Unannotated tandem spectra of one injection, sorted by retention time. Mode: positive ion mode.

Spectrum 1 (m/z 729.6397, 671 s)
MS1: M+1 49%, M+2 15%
ProductMz | 591.5368 | 184.0726 | 138.0553 | 550.5553 | 186.0762 | 313.2751 | 592.5349 | 366.1425 | 713.6100 | 299.2576 | 311.2599 | 105.0723 | 729.6413 | 711.5876 | 589.5301 | 577.5292 | 163.0781 | 367.1413 | 282.2788 | 173.0263 | 284.2890 | 365.2656
I | 100 | 50 | 23 | 21 | 16 | 14 | 13 | 12 | 12 | 11 | 11 | 10 | 9 | 9 | 8 | 8 | 7 | 7 | 7 | 7 | 7 | 6

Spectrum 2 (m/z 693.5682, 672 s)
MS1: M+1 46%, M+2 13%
ProductMz | 693.5681 | 184.0747 | 353.2681 | 678.6058 | 679.6232 | 379.2836 | 354.2707 | 678.6782 | 674.5570
I | 100 | 3 | 2 | 1 | 1 | 1 | 1 | 1 | 1

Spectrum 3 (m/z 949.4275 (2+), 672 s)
ProductMz | 882.3659 | 881.8658 | 882.8705 | 295.1374 | 313.2755 | 591.5393 | 353.3067 | 883.3649 | 951.6465 | 952.7825 | 255.1028 | 763.2967 | 799.8426 | 800.3390 | 311.1670 | 135.0803 | 952.6453 | 952.7068 | 145.1222 | 953.7400 | 592.5466 | 549.2289
I | 100 | 85 | 82 | 59 | 59 | 58 | 50 | 47 | 45 | 38 | 38 | 37 | 35 | 35 | 32 | 31 | 30 | 30 | 29 | 28 | 28 | 27

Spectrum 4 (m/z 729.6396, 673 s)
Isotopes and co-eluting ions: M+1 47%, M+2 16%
ProductMz | 591.5391 | 184.0737 | 592.5421 | 313.2734 | 366.1400 | 138.0553 | 299.2571 | 695.5835 | 283.2253 | 216.0644 | 177.0551 | 417.3948 | 265.2524 | 168.0627 | 215.1843 | 550.5649 | 672.5857 | 576.5976 | 199.1513 | 453.3386 | 710.6222 | 139.0362
I | 100 | 73 | 55 | 35 | 31 | 20 | 12 | 12 | 11 | 11 | 9 | 9 | 8 | 8 | 8 | 8 | 8 | 8 | 7 | 7 | 7 | 7

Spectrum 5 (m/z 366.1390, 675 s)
ProductMz | 138.0554 | 144.0659 | 126.0551 | 186.0765 | 96.0444 | 168.0657 | 98.0603 | 204.0877 | 139.0584 | 84.0444 | 108.0446 | 97.0284 | 109.0294 | 127.0398 | 145.0692 | 187.0800
I | 100 | 64 | 34 | 32 | 11 | 11 | 10 | 9 | 9 | 6 | 5 | 5 | 4 | 4 | 4 | 3

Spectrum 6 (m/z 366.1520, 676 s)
ProductMz | 138.0554 | 144.0659 | 186.0768 | 126.0554 | 96.0445 | 98.0601 | 168.0662 | 139.0585 | 204.0876 | 97.0284 | 84.0439 | 108.0449 | 109.0288 | 127.0386 | 145.0690 | 187.0807 | 150.0554 | 127.0589
I | 100 | 55 | 33 | 28 | 11 | 10 | 9 | 9 | 6 | 5 | 4 | 4 | 4 | 4 | 4 | 3 | 2 | 2

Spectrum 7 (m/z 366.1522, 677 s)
ProductMz | 138.0553 | 144.0660 | 126.0551 | 186.0765 | 96.0446 | 98.0604 | 139.0585 | 204.0871 | 168.0657 | 97.0285 | 145.0690 | 84.0439 | 108.0446 | 127.0390 | 187.0809 | 109.0290 | 127.0588
I | 100 | 58 | 31 | 28 | 12 | 9 | 8 | 8 | 8 | 6 | 5 | 4 | 4 | 4 | 4 | 4 | 2

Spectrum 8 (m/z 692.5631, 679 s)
ProductMz | 184.0738 | 692.5630 | 104.1069 | 674.5539 | 675.5587 | 678.6102 | 185.0789 | 405.3484 | 676.5613 | 365.3167 | 115.0869 | 676.6282 | 105.1104 | 406.3501 | 353.2677 | 676.6708 | 423.3616 | 366.3242
I | 100 | 71 | 37 | 29 | 14 | 9 | 7 | 5 | 4 | 4 | 3 | 3 | 3 | 3 | 3 | 2 | 2 | 2

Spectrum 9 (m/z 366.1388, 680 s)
ProductMz | 138.0553 | 144.0660 | 186.0766 | 126.0553 | 96.0445 | 168.0661 | 98.0603 | 139.0590 | 204.0874 | 84.0446 | 145.0691 | 97.0285 | 127.0393 | 187.0801 | 109.0279 | 108.0451
I | 100 | 63 | 29 | 28 | 11 | 9 | 9 | 8 | 8 | 6 | 5 | 5 | 4 | 4 | 3 | 3

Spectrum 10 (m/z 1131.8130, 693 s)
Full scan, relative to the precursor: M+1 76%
ProductMz | 1131.8136 | 177.0554 | 1099.8438 | 1100.8483 | 178.0583 | 437.3655 | 465.3967 | 145.0304 | 1081.8354 | 938.7622 | 1082.8401 | 937.7511 | 599.4363 | 793.4929
I | 100 | 67 | 16 | 8 | 8 | 7 | 6 | 4 | 2 | 2 | 2 | 2 | 2 | 2

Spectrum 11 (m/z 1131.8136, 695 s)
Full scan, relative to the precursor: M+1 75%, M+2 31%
ProductMz | 1131.8148 | 177.0552 | 1099.8453 | 178.0588 | 1100.8507 | 437.3661 | 465.3984 | 145.0274 | 937.7585 | 938.7572 | 1081.8350 | 765.4613
I | 100 | 51 | 8 | 6 | 5 | 5 | 5 | 3 | 2 | 1 | 1 | 1

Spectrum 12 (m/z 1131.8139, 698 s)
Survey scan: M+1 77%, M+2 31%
ProductMz | 1131.8138 | 177.0553 | 1099.8491 | 178.0588 | 465.3959 | 1100.8489 | 145.0285 | 937.7582 | 437.3643 | 938.7585
I | 100 | 51 | 5 | 5 | 4 | 3 | 3 | 2 | 1 | 1

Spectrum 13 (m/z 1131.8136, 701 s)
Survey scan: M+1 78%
ProductMz | 1131.8143 | 177.0552 | 178.0583 | 1099.8447 | 145.0288 | 937.7590 | 465.3966 | 938.7596 | 1100.8423 | 437.3662 | 765.4588
I | 100 | 51 | 5 | 4 | 3 | 2 | 2 | 2 | 2 | 1 | 1

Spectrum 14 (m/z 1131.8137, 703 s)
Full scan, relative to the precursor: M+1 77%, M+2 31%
ProductMz | 1131.8142 | 177.0554 | 178.0592 | 1099.8438 | 145.0294 | 465.3970 | 1100.8492 | 437.3673 | 937.7494 | 1081.8365 | 938.7534 | 1007.7733
I | 100 | 53 | 5 | 4 | 3 | 3 | 3 | 2 | 2 | 1 | 1 | 1

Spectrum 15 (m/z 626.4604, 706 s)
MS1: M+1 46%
ProductMz | 610.5804 | 232.1346 | 611.5843 | 282.2802 | 626.4605 | 592.5698 | 264.2697 | 300.2917 | 310.3116 | 233.1376 | 593.5743 | 204.1032 | 612.5885 | 328.3221 | 283.2836 | 357.3013 | 265.2550 | 574.5594 | 292.3012 | 265.2737 | 301.2940 | 252.2699
I | 100 | 76 | 46 | 43 | 22 | 21 | 17 | 15 | 13 | 12 | 11 | 10 | 10 | 8 | 8 | 7 | 6 | 5 | 4 | 4 | 4 | 4

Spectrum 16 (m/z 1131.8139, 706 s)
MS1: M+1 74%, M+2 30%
ProductMz | 1131.8137 | 177.0555 | 178.0588 | 1099.8485 | 145.0282 | 465.3963 | 437.3659 | 1100.8481 | 937.7569 | 938.7588 | 571.4054 | 765.4642
I | 100 | 46 | 5 | 4 | 4 | 2 | 2 | 2 | 1 | 1 | 1 | 1

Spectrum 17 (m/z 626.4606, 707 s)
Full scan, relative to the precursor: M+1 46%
ProductMz | 232.1345 | 610.5808 | 611.5842 | 626.4596 | 282.2802 | 233.1378 | 204.1033 | 592.5688 | 300.2914 | 264.2702 | 357.3024 | 310.3116 | 610.4323 | 612.5879 | 611.4339 | 283.2845 | 265.2537 | 328.3212 | 593.5736 | 292.3013 | 595.5364 | 574.5570
I | 100 | 71 | 29 | 28 | 28 | 18 | 15 | 15 | 12 | 12 | 9 | 7 | 7 | 7 | 6 | 6 | 5 | 5 | 5 | 4 | 4 | 3

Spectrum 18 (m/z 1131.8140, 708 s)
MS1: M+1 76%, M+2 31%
ProductMz | 1131.8127 | 177.0552 | 178.0582 | 1099.8433 | 145.0298 | 937.7549 | 465.3949 | 938.7613 | 437.3663 | 793.4946 | 1100.8431
I | 100 | 55 | 6 | 4 | 4 | 2 | 2 | 2 | 2 | 1 | 1

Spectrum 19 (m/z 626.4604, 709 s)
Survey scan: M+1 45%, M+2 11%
ProductMz | 232.1346 | 610.5814 | 626.4608 | 611.5845 | 282.2815 | 233.1382 | 204.1032 | 357.3035 | 264.2698 | 592.5698 | 300.2915 | 310.3118 | 611.4332 | 610.4280 | 612.5882 | 595.5326 | 328.3243 | 593.5747 | 283.2839 | 608.5981 | 292.3026
I | 100 | 40 | 29 | 20 | 18 | 15 | 12 | 9 | 8 | 8 | 6 | 6 | 5 | 4 | 4 | 4 | 4 | 3 | 3 | 3 | 3

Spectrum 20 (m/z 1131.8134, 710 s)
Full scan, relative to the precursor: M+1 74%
ProductMz | 1131.8134 | 177.0554 | 178.0587 | 145.0282 | 938.7652 | 1099.8512 | 937.7594 | 465.3942 | 765.4587 | 1100.8488
I | 100 | 53 | 6 | 3 | 2 | 2 | 2 | 2 | 1 | 1

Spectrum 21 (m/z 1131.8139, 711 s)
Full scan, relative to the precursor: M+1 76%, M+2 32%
ProductMz | 1131.8127 | 177.0552 | 145.0293 | 178.0580 | 937.7562 | 1100.8438 | 938.7582 | 1099.8445 | 571.4063 | 1007.7565 | 1009.7710
I | 100 | 50 | 5 | 4 | 2 | 2 | 2 | 1 | 1 | 1 | 1

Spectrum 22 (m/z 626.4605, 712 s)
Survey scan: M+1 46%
ProductMz | 232.1345 | 626.4606 | 610.5803 | 233.1383 | 204.1033 | 611.5891 | 282.2828 | 357.3036 | 608.6004 | 264.2699 | 592.5717 | 300.2899 | 310.3141 | 610.4293 | 609.6040 | 611.4328 | 612.5967 | 595.5337 | 265.2740 | 283.2850
I | 100 | 28 | 22 | 17 | 12 | 9 | 9 | 7 | 7 | 7 | 6 | 4 | 4 | 4 | 4 | 3 | 3 | 2 | 2 | 2

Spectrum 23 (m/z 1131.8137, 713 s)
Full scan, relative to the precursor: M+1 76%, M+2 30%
ProductMz | 1131.8145 | 177.0552 | 178.0582 | 145.0276 | 937.7581 | 1099.8455 | 1100.8440 | 571.4013 | 179.0621
I | 100 | 50 | 6 | 3 | 2 | 2 | 1 | 1 | 1

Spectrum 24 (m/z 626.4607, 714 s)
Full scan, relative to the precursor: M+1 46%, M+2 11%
ProductMz | 232.1350 | 626.4610 | 610.5854 | 233.1379 | 608.6012 | 204.1036 | 282.2815 | 611.5885 | 264.2704 | 300.2918 | 610.4323 | 609.6041 | 592.5694 | 357.3017 | 611.4295 | 595.5318 | 265.2550 | 608.5348 | 515.4835 | 283.2840 | 328.3210
I | 100 | 35 | 24 | 15 | 15 | 14 | 10 | 9 | 8 | 7 | 6 | 5 | 5 | 5 | 4 | 3 | 3 | 3 | 3 | 2 | 2

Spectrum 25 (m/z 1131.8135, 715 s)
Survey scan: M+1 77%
ProductMz | 1131.8136 | 177.0555 | 178.0582 | 145.0286 | 937.7590 | 1099.8472 | 465.3966 | 437.3661 | 938.7723
I | 100 | 45 | 6 | 3 | 2 | 2 | 1 | 1 | 1

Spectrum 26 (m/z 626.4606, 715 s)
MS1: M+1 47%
ProductMz | 232.1342 | 626.4601 | 610.5885 | 608.6009 | 233.1369 | 204.1030 | 282.2811 | 264.2695 | 611.5895 | 300.2929 | 609.6068 | 610.4278 | 515.4863 | 262.2546 | 592.5673 | 328.3237 | 310.3112 | 608.5339 | 301.2937 | 234.1397 | 357.2994 | 591.5930
I | 100 | 29 | 27 | 21 | 16 | 14 | 13 | 12 | 12 | 9 | 7 | 6 | 4 | 3 | 3 | 3 | 3 | 3 | 3 | 3 | 3 | 2

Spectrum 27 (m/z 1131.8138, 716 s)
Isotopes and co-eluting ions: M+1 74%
ProductMz | 1131.8138 | 177.0555 | 178.0584 | 937.7629 | 145.0284 | 1099.8451 | 465.3955 | 938.7534 | 1007.7577
I | 100 | 42 | 5 | 3 | 2 | 2 | 1 | 1 | 1

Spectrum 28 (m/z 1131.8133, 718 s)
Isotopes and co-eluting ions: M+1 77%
ProductMz | 1131.8154 | 177.0555 | 178.0582 | 937.7600 | 145.0284 | 938.7651 | 599.4295
I | 100 | 56 | 6 | 2 | 2 | 1 | 1

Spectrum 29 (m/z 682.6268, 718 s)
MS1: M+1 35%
ProductMz | 682.6216 | 379.3341 | 115.0876 | 664.6277 | 397.3434 | 380.3372 | 665.6283 | 282.2800 | 666.6392 | 663.6099 | 398.3475 | 361.3252 | 264.2711 | 380.3165 | 408.3627 | 646.6170 | 381.3409 | 399.3551 | 362.3277 | 407.3644 | 648.6354 | 300.2913
I | 100 | 91 | 64 | 58 | 48 | 45 | 29 | 24 | 24 | 19 | 19 | 17 | 13 | 13 | 12 | 11 | 10 | 10 | 9 | 8 | 7 | 7

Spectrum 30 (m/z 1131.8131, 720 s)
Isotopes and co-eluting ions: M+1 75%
ProductMz | 1131.8127 | 177.0554 | 178.0589 | 145.0286 | 1099.8512 | 1100.8383 | 1007.7616 | 627.4676 | 628.4673 | 571.4015 | 937.7692 | 938.7641
I | 100 | 51 | 4 | 4 | 2 | 2 | 1 | 1 | 1 | 1 | 1 | 1

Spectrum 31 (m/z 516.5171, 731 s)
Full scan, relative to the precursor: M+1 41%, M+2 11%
ProductMz | 516.5172 | 137.0600 | 184.0730 | 502.4971
I | 100 | 1 | 1 | 1

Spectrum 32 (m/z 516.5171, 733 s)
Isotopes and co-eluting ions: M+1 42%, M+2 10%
ProductMz | 516.5170 | 184.0744 | 502.5016 | 137.0615
I | 100 | 1 | 1 | 1

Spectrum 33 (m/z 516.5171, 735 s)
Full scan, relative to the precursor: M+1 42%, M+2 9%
ProductMz | 516.5173 | 184.0742
I | 100 | 1

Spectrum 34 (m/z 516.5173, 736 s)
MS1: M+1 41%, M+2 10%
ProductMz | 516.5172 | 184.0744
I | 100 | 1

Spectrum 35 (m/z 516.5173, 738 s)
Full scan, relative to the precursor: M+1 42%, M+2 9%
ProductMz | 516.5171 | 184.0743
I | 100 | 1

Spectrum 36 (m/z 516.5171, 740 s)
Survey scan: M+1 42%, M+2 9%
ProductMz | 516.5172 | 184.0747
I | 100 | 1

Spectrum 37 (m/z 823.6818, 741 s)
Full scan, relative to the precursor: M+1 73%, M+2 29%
ProductMz | 184.0751 | 823.6736 | 185.0774 | 184.1289 | 124.9999 | 186.0784
I | 100 | 18 | 15 | 4 | 3 | 2

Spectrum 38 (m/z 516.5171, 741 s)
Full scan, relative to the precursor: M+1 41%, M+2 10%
ProductMz | 516.5172 | 184.0754 | 137.0599
I | 100 | 1 | 1

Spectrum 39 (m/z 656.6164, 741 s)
ProductMz | 638.6126 | 639.6157 | 282.2806 | 620.6015 | 264.2701 | 300.2914 | 640.6187 | 656.6224 | 283.2841 | 621.6050 | 310.3122 | 602.5910 | 265.2538 | 356.3545 | 252.2699 | 265.2710 | 301.2948 | 398.3649 | 328.3235 | 603.5935 | 622.6090 | 641.6211
I | 100 | 58 | 46 | 22 | 17 | 15 | 13 | 11 | 10 | 10 | 7 | 6 | 6 | 5 | 4 | 4 | 3 | 3 | 3 | 3 | 2 | 2

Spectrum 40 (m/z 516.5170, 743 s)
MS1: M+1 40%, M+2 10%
ProductMz | 516.5170 | 184.0745 | 137.0607 | 264.2703 | 501.5166
I | 100 | 1 | 1 | 1 | 1

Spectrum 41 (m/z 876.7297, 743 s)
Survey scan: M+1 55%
ProductMz | 656.6225 | 657.6279 | 638.6130 | 639.6146 | 876.7215 | 802.6687 | 658.6351 | 184.0753 | 464.3134 | 640.6146 | 620.6026 | 351.0930 | 659.6242 | 800.6709 | 820.6601 | 337.2871 | 427.3984 | 543.4808 | 641.6018 | 423.1068 | 231.2173
I | 100 | 47 | 45 | 26 | 25 | 8 | 8 | 7 | 7 | 5 | 5 | 4 | 4 | 4 | 3 | 3 | 3 | 3 | 2 | 2 | 2

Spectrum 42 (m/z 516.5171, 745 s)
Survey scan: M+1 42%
ProductMz | 516.5171 | 184.0736 | 501.5160 | 137.0607 | 264.2699 | 500.4936
I | 100 | 2 | 1 | 1 | 1 | 1

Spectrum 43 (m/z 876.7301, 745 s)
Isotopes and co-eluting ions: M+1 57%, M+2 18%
ProductMz | 656.6230 | 638.6127 | 657.6260 | 876.7256 | 639.6117 | 658.6260 | 184.0737 | 640.6147 | 802.6648 | 641.6143 | 313.2810 | 187.1079 | 659.6257 | 861.7674 | 621.6010 | 464.3145 | 356.3521 | 620.6003 | 550.5742 | 509.3827 | 465.3948 | 177.0550
I | 100 | 57 | 56 | 29 | 20 | 19 | 11 | 9 | 8 | 8 | 7 | 5 | 4 | 4 | 4 | 4 | 4 | 3 | 3 | 3 | 3 | 3

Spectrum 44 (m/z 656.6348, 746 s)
ProductMz | 638.6126 | 639.6157 | 282.2809 | 620.6013 | 264.2700 | 300.2913 | 640.6187 | 621.6048 | 310.3123 | 283.2842 | 265.2540 | 602.5916 | 356.3541 | 292.3018 | 328.3231 | 265.2735 | 252.2704 | 641.6205 | 603.5942 | 622.6068 | 301.2941 | 311.3158
I | 100 | 54 | 40 | 19 | 16 | 14 | 12 | 10 | 10 | 9 | 5 | 5 | 4 | 4 | 4 | 3 | 3 | 3 | 3 | 2 | 2 | 2

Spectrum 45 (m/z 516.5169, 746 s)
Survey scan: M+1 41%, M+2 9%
ProductMz | 516.5171 | 137.0610 | 184.0749 | 501.5171 | 502.5080 | 473.4418 | 462.5105
I | 100 | 2 | 1 | 1 | 1 | 1 | 1

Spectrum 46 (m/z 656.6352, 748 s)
ProductMz | 638.6122 | 639.6156 | 282.2805 | 620.6018 | 264.2698 | 300.2912 | 310.3123 | 640.6191 | 621.6044 | 283.2840 | 602.5907 | 265.2546 | 356.3552 | 292.3014 | 328.3229 | 637.6002 | 265.2719 | 252.2698 | 311.3157 | 301.2947 | 398.3660 | 622.6083
I | 100 | 50 | 39 | 20 | 16 | 13 | 12 | 12 | 9 | 8 | 5 | 5 | 5 | 4 | 4 | 3 | 3 | 3 | 3 | 2 | 2 | 2

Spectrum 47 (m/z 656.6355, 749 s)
ProductMz | 638.6121 | 639.6162 | 282.2807 | 620.6008 | 264.2699 | 300.2917 | 310.3124 | 640.6201 | 621.6053 | 283.2847 | 328.3231 | 265.2549 | 637.6003 | 602.5896 | 292.3015 | 301.2948 | 356.3531 | 252.2700 | 311.3163 | 622.6067 | 603.5938 | 398.3660
I | 100 | 50 | 37 | 20 | 15 | 13 | 12 | 12 | 9 | 8 | 5 | 5 | 5 | 5 | 4 | 3 | 3 | 3 | 3 | 3 | 2 | 2

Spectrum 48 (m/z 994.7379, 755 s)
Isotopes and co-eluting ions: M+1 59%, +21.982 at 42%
ProductMz | 492.4808 | 734.7071 | 506.4968 | 735.7098 | 493.4839 | 507.5004 | 736.7128 | 520.5114 | 494.4875 | 521.5173 | 177.0559 | 752.7174 | 510.4905 | 508.5020 | 511.4974
I | 100 | 64 | 49 | 41 | 37 | 19 | 11 | 9 | 7 | 4 | 4 | 3 | 3 | 3 | 2

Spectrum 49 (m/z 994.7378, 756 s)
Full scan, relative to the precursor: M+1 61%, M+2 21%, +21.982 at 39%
ProductMz | 492.4809 | 734.7066 | 506.4964 | 735.7097 | 493.4838 | 507.4998 | 736.7131 | 520.5116 | 494.4872 | 521.5161 | 508.5026 | 510.4901 | 177.0552 | 752.7159 | 737.7168 | 753.7233 | 524.5066 | 534.5289 | 670.6392
I | 100 | 76 | 65 | 47 | 37 | 28 | 14 | 13 | 7 | 5 | 5 | 4 | 4 | 3 | 3 | 3 | 2 | 2 | 2

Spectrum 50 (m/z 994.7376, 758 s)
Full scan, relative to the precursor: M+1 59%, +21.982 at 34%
ProductMz | 492.4803 | 734.7072 | 506.4961 | 735.7094 | 493.4839 | 507.4996 | 520.5119 | 736.7113 | 494.4869 | 521.5143 | 508.5044 | 177.0559 | 752.7161 | 510.4926 | 670.6367 | 753.7227 | 524.5061 | 737.7217 | 534.5281 | 522.5183 | 994.7403 | 671.6402
I | 100 | 87 | 84 | 51 | 41 | 30 | 17 | 15 | 7 | 7 | 6 | 6 | 4 | 4 | 3 | 3 | 3 | 3 | 3 | 2 | 2 | 2

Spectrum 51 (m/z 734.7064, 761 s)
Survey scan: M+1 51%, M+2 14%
ProductMz | 506.4961 | 492.4806 | 493.4831 | 507.5012 | 520.5119 | 521.5144 | 508.5020 | 734.7043 | 534.5309 | 705.5875 | 494.4895 | 184.0751 | 706.5848
I | 100 | 87 | 36 | 34 | 22 | 10 | 9 | 6 | 5 | 5 | 5 | 3 | 2

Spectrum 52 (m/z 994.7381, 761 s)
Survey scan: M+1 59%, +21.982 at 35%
ProductMz | 506.4964 | 734.7066 | 492.4808 | 735.7105 | 507.4997 | 493.4835 | 520.5133 | 736.7114 | 670.6374 | 521.5155 | 508.5012 | 177.0557 | 671.6430 | 494.4877 | 652.6266 | 534.5313 | 752.7226 | 510.4914 | 737.7137 | 524.5075 | 653.6323 | 522.5202
I | 100 | 84 | 84 | 56 | 36 | 34 | 26 | 14 | 11 | 10 | 8 | 6 | 6 | 6 | 4 | 4 | 4 | 4 | 3 | 3 | 2 | 2

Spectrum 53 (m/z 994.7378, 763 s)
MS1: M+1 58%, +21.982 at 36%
ProductMz | 506.4969 | 734.7064 | 492.4804 | 735.7105 | 507.4998 | 493.4853 | 520.5108 | 736.7141 | 670.6375 | 521.5141 | 508.5040 | 671.6452 | 652.6270 | 177.0557 | 524.5113 | 737.7145 | 494.4878 | 534.5267 | 753.7225 | 510.4920 | 752.7187 | 653.6324
I | 100 | 81 | 72 | 56 | 31 | 28 | 27 | 14 | 14 | 10 | 9 | 7 | 7 | 6 | 5 | 5 | 5 | 4 | 4 | 4 | 3 | 3

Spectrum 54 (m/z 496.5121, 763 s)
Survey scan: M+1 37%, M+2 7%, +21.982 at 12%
ProductMz | 479.4908 | 496.5155 | 478.5010 | 480.4934 | 155.0119 | 437.4917 | 481.4931 | 83.0836 | 135.0808 | 184.0754 | 438.4710 | 436.4890 | 97.1001 | 85.1009 | 258.1143 | 439.4742 | 422.4315 | 109.1042 | 438.2393 | 121.0123 | 481.2837 | 461.4057
I | 100 | 81 | 48 | 34 | 10 | 8 | 7 | 7 | 7 | 7 | 6 | 6 | 5 | 5 | 5 | 5 | 5 | 5 | 4 | 4 | 4 | 4

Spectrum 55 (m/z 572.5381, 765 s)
ProductMz | 121.0654 | 572.5437 | 138.0919 | 122.0684 | 91.0539 | 139.0946 | 93.0696 | 103.0543
I | 100 | 84 | 30 | 12 | 4 | 3 | 3 | 3

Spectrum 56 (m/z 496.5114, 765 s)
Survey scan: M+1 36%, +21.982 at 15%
ProductMz | 496.5176 | 479.4897 | 478.5042 | 437.4963 | 480.4890 | 436.4915 | 202.1296 | 184.0731 | 153.1314 | 480.5101 | 481.4840 | 115.0597 | 271.9772 | 81.0692 | 274.1629 | 480.4576 | 189.0880 | 481.9378 | 405.2279 | 422.2373 | 479.8338 | 261.2231
I | 100 | 97 | 54 | 32 | 31 | 17 | 7 | 7 | 6 | 6 | 6 | 5 | 4 | 4 | 4 | 4 | 4 | 4 | 4 | 4 | 4 | 4

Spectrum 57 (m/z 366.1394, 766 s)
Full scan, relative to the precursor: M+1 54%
ProductMz | 138.0555 | 144.0661 | 126.0552 | 186.0768 | 168.0659 | 96.0444 | 98.0604 | 204.0874 | 139.0590 | 84.0442 | 97.0291 | 127.0394 | 145.0690 | 108.0441 | 109.0285 | 187.0800 | 150.0560
I | 100 | 55 | 32 | 30 | 11 | 11 | 9 | 7 | 7 | 6 | 5 | 4 | 4 | 4 | 4 | 4 | 3

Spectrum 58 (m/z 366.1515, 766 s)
ProductMz | 138.0554 | 144.0658 | 186.0770 | 126.0554 | 96.0448 | 139.0590 | 168.0657 | 98.0602 | 204.0873 | 97.0288 | 127.0391 | 84.0445 | 145.0697 | 109.0288 | 108.0446 | 187.0808 | 150.0557
I | 100 | 59 | 34 | 28 | 13 | 10 | 10 | 8 | 8 | 6 | 5 | 5 | 5 | 4 | 3 | 3 | 2

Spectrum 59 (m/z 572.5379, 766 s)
ProductMz | 121.0653 | 572.5438 | 138.0917 | 122.0685 | 91.0542 | 93.0699 | 103.0544 | 139.0950
I | 100 | 85 | 27 | 10 | 4 | 3 | 3 | 2

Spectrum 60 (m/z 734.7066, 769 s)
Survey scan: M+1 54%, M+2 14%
ProductMz | 506.4953 | 507.4988 | 520.5121 | 492.4818 | 508.5033 | 521.5177 | 734.7032 | 493.4841
I | 100 | 40 | 21 | 18 | 7 | 7 | 7 | 5
